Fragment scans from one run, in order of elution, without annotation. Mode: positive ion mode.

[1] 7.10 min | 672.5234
DOMINANT (over 25%): 672.525 | INTERMEDIATE (5 to 25%): 115.112,117.090,173.151,174.155,231.195,233.177,329.260,383.906,655.493

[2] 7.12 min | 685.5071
DOMINANT (over 25%): 89.060,117.095,133.087,177.113,255.235,437.229,613.888,682.442,683.441,685.501

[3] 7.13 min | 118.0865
DOMINANT (over 25%): 118.085

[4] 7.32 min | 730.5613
DOMINANT (over 25%): 115.114,308.946,633.452,634.461,730.567 | INTERMEDIATE (5 to 25%): 87.047,228.205,233.175,571.994,713.537

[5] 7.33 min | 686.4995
DOMINANT (over 25%): 177.107,227.199,351.795,353.269,354.265,357.200,389.261,490.130,684.474,686.499

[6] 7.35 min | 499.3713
DOMINANT (over 25%): 88.044,97.100,111.139,243.147,248.183,274.189,469.267,490.843,497.354,499.369

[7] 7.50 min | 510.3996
DOMINANT (over 25%): 88.050,103.041,113.130,155.110,221.152,297.125,330.234,372.152,428.350,510.398

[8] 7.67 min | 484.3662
DOMINANT (over 25%): 124.084,127.148,133.087,188.101,232.128,362.722,373.211,475.849,475.908,478.830

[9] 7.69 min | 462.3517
DOMINANT (over 25%): 85.103,89.061,134.088,276.159,340.213,348.723,453.837,454.335,456.315,456.819

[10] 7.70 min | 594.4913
DOMINANT (over 25%): 102.067,167.096,219.005,250.115,262.991,283.175,295.267,505.254,579.324,594.485

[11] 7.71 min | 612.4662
DOMINANT (over 25%): 87.043,612.464 | INTERMEDIATE (5 to 25%): 89.059,140.074,155.098,216.195,244.168,289.181,436.780,595.440

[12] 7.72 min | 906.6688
DOMINANT (over 25%): 123.116,173.153,315.232,384.229,416.299,456.364,573.411,648.450,828.247,906.672

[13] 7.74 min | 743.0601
DOMINANT (over 25%): 115.113,117.092,173.153,174.158,175.133,270.219,301.724,327.749,335.758,482.360

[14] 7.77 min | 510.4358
DOMINANT (over 25%): 133.087,147.095,231.801,271.302,283.175,319.179,381.323,493.407,495.422,510.442

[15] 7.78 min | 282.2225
DOMINANT (over 25%): 282.221 | INTERMEDIATE (5 to 25%): 80.948,134.097,180.128,184.171,190.159,200.117,210.124,237.131,274.165

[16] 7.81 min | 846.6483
DOMINANT (over 25%): 115.111,117.090,173.154,846.655 | INTERMEDIATE (5 to 25%): 116.114,174.164,231.195,253.083,289.245,843.561

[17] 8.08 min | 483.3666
DOMINANT (over 25%): 114.088,153.124,167.034,177.120,393.058,449.792,458.328,480.395,481.350,481.443

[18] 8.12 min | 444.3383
DOMINANT (over 25%): 90.979,95.049,99.094,101.101,117.089,175.135,221.199,415.378,442.326,442.355

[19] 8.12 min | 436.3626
DOMINANT (over 25%): 89.062,191.037,195.123,195.151,285.293,300.982,337.169,419.368,420.323,436.361

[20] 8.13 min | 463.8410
DOMINANT (over 25%): 115.112,117.092,143.067,167.070,173.150,214.157,249.211,289.241,455.328,461.884

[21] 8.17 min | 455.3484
DOMINANT (over 25%): 152.151,179.176,199.156,209.145,219.211,245.188,291.189,413.274,437.374,455.345

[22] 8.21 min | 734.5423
DOMINANT (over 25%): 115.112,117.094,173.157,233.173 | INTERMEDIATE (5 to 25%): 117.044,159.137,203.168,216.108,232.181,360.306

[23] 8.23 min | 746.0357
DOMINANT (over 25%): 115.112,117.093,173.154,214.153,233.175 | INTERMEDIATE (5 to 25%): 174.158,175.134,185.134,231.196,298.741

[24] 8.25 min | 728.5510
DOMINANT (over 25%): 728.546 | INTERMEDIATE (5 to 25%): 87.045,99.130,131.069,175.139,201.139,219.124,295.151,299.291,487.404

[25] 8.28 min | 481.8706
DOMINANT (over 25%): 81.029,115.112,117.091,157.120,173.153,174.164,175.134,233.175,348.283,463.406

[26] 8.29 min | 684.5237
DOMINANT (over 25%): 87.043,684.522 | INTERMEDIATE (5 to 25%): 98.101,107.051,117.093,127.148,141.165,149.067,337.290,488.308

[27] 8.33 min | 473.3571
DOMINANT (over 25%): 115.112,117.975,118.098,173.157,195.142,217.152,223.125,233.178,381.095,471.360

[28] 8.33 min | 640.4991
DOMINANT (over 25%): 87.047,640.501 | INTERMEDIATE (5 to 25%): 115.080,117.093,177.112,184.892,525.360,543.220,569.315,637.440

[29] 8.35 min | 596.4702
DOMINANT (over 25%): 596.474 | INTERMEDIATE (5 to 25%): 87.044,111.124,165.095,177.104,189.089,249.229,299.301,477.688,593.395

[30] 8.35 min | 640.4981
DOMINANT (over 25%): 89.058,222.264,271.191,327.756,433.318,470.373,525.364,638.464,638.536,640.503

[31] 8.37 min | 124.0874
DOMINANT (over 25%): 123.967,124.088

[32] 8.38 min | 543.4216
DOMINANT (over 25%): 95.085,155.968,191.159,283.175,523.775,533.892,540.407,540.448,541.363,543.421

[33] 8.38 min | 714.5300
DOMINANT (over 25%): 107.082,175.155,183.128,196.868,244.899,299.256,414.827,547.412,565.371,665.463

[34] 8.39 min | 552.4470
DOMINANT (over 25%): 87.045,552.448 | INTERMEDIATE (5 to 25%): 214.151,215.182,230.149,269.834,293.140,298.913,325.198,427.326

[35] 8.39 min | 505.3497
DOMINANT (over 25%): 87.045,213.163,330.245,505.353 | INTERMEDIATE (5 to 25%): 173.153,183.174,194.130,213.126,244.165,313.304

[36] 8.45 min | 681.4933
DOMINANT (over 25%): 108.086,193.115,201.173,270.706,356.283,369.178,498.318,524.890,608.442,679.469

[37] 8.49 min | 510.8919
DOMINANT (over 25%): 115.112,117.090,173.156,175.132,233.175,291.218 | INTERMEDIATE (5 to 25%): 81.032,185.135,214.153,289.235

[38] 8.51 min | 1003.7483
DOMINANT (over 25%): 115.113,117.091,173.153,231.198,290.237,1000.713 | INTERMEDIATE (5 to 25%): 198.103,348.287,365.294,960.747

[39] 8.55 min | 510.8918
DOMINANT (over 25%): 81.031,101.099,115.112,117.091,173.154,174.152,175.132,214.158,231.197,233.173

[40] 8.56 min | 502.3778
DOMINANT (over 25%): 117.092,135.101,156.110,157.130,174.143,175.133,218.919,233.177,234.186,338.185

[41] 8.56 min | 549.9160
DOMINANT (over 25%): 107.084,124.080,133.087,143.102,221.143,253.288,488.300,540.895,541.404,543.376

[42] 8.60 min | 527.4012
DOMINANT (over 25%): 85.100,122.073,229.146,377.811,392.755,411.131,511.401,518.886,524.372,524.861

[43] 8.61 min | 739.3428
DOMINANT (over 25%): 115.112,173.161,201.173,233.111,249.167,327.775,599.425,600.431,672.497,737.585

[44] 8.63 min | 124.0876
DOMINANT (over 25%): 124.086 | INTERMEDIATE (5 to 25%): 104.140

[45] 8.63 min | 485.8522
DOMINANT (over 25%): 83.087,85.103,89.060,101.071,211.132,234.868,243.160,271.096,284.810,351.196

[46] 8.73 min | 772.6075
DOMINANT (over 25%): 133.086,173.152,269.717,772.609 | INTERMEDIATE (5 to 25%): 113.133,115.112,117.091,174.158,231.196,755.586

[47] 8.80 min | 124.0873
DOMINANT (over 25%): 124.087 | INTERMEDIATE (5 to 25%): 123.089,123.967,124.062

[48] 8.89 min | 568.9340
DOMINANT (over 25%): 115.111,117.090,173.154,175.134,231.196,233.176 | INTERMEDIATE (5 to 25%): 99.079,174.157,214.150,272.192

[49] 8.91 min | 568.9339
DOMINANT (over 25%): 81.032,115.112,117.091,173.153,231.197 | INTERMEDIATE (5 to 25%): 101.097,175.134,214.155,233.174,243.175

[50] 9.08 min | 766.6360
DOMINANT (over 25%): 117.091,127.076,173.156,185.132,227.201,232.195,233.179,255.230,521.461,766.639

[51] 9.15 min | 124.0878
DOMINANT (over 25%): 123.091,124.087 | INTERMEDIATE (5 to 25%): 123.967,124.037

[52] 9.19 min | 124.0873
DOMINANT (over 25%): 124.086 | INTERMEDIATE (5 to 25%): 107.916

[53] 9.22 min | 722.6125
DOMINANT (over 25%): 227.200,255.232,722.618 | INTERMEDIATE (5 to 25%): 217.141,227.239,228.209,256.237,283.262,720.505,720.634

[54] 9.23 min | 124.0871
DOMINANT (over 25%): 124.088 | INTERMEDIATE (5 to 25%): 105.955

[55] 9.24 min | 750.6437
DOMINANT (over 25%): 269.248,283.263,284.266,750.645 | INTERMEDIATE (5 to 25%): 101.061,255.234,279.215,721.701,728.988,748.064

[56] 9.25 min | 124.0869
DOMINANT (over 25%): 124.089 | INTERMEDIATE (5 to 25%): 89.880

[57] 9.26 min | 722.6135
DOMINANT (over 25%): 227.201,255.232,283.268,722.611 | INTERMEDIATE (5 to 25%): 108.086,115.120,157.098,262.205,381.941,641.435

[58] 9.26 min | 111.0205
DOMINANT (over 25%): 108.514

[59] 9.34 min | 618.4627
DOMINANT (over 25%): 87.045,101.100,115.110,117.093,118.096,173.153,231.193,265.068,279.168,616.935

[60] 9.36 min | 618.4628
DOMINANT (over 25%): 99.083,115.113,117.092,175.152,203.162,261.147,389.245,464.713,553.363,570.426

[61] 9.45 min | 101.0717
DOMINANT (over 25%): 101.074 | INTERMEDIATE (5 to 25%): 92.804

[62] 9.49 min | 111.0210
DOMINANT (over 25%): 109.515

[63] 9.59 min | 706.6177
DOMINANT (over 25%): 255.230,269.245,283.264,284.265,669.463,669.966,670.458,670.488,670.970,706.614

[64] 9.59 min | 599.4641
DOMINANT (over 25%): 411.360,412.367 | INTERMEDIATE (5 to 25%): 195.139,226.958,330.241,358.703,361.227,413.371,514.877,599.461

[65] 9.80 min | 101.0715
DOMINANT (over 25%): 101.072 | INTERMEDIATE (5 to 25%): 101.419

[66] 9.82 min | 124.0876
DOMINANT (over 25%): 124.087 | INTERMEDIATE (5 to 25%): 82.973

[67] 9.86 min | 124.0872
DOMINANT (over 25%): 124.087 | INTERMEDIATE (5 to 25%): 78.989

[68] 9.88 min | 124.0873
DOMINANT (over 25%): 124.087 | INTERMEDIATE (5 to 25%): 123.092,123.967,124.034

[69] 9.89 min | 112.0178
DOMINANT (over 25%): 99.514,108.520

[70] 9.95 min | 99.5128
DOMINANT (over 25%): 79.018,88.004,88.024,97.010,97.029 | INTERMEDIATE (5 to 25%): 74.939,82.022,89.004,90.023,98.010

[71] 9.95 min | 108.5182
DOMINANT (over 25%): 98.014,106.015 | INTERMEDIATE (5 to 25%): 88.003,88.022,89.003,96.014,97.011,97.911,100.018,100.033

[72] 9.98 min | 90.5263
DOMINANT (over 25%): 79.020,88.024

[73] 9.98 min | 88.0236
DOMINANT (over 25%): 77.004,79.018,88.024

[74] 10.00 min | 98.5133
DOMINANT (over 25%): 87.005,96.010 | INTERMEDIATE (5 to 25%): 88.024,97.010 | MINOR (up to 5%): 78.000,79.018,86.009

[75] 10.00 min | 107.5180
DOMINANT (over 25%): 86.006,88.953,90.008,90.950,96.008,97.010,97.041,99.014,106.017 | INTERMEDIATE (5 to 25%): 88.020

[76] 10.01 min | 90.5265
DOMINANT (over 25%): 79.019,87.004,88.003,88.024 | INTERMEDIATE (5 to 25%): 88.085,88.994

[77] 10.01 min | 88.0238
DOMINANT (over 25%): 74.942,77.996,86.006,86.021,88.024

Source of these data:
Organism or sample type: Homo sapiens
Acquired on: maXis
Time: week 5.5
Treatment: common beauty products applied
Method: C18 positive ESI, maXis Q-TOF
Material: skin swab, Arm
Clinical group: healthy
Data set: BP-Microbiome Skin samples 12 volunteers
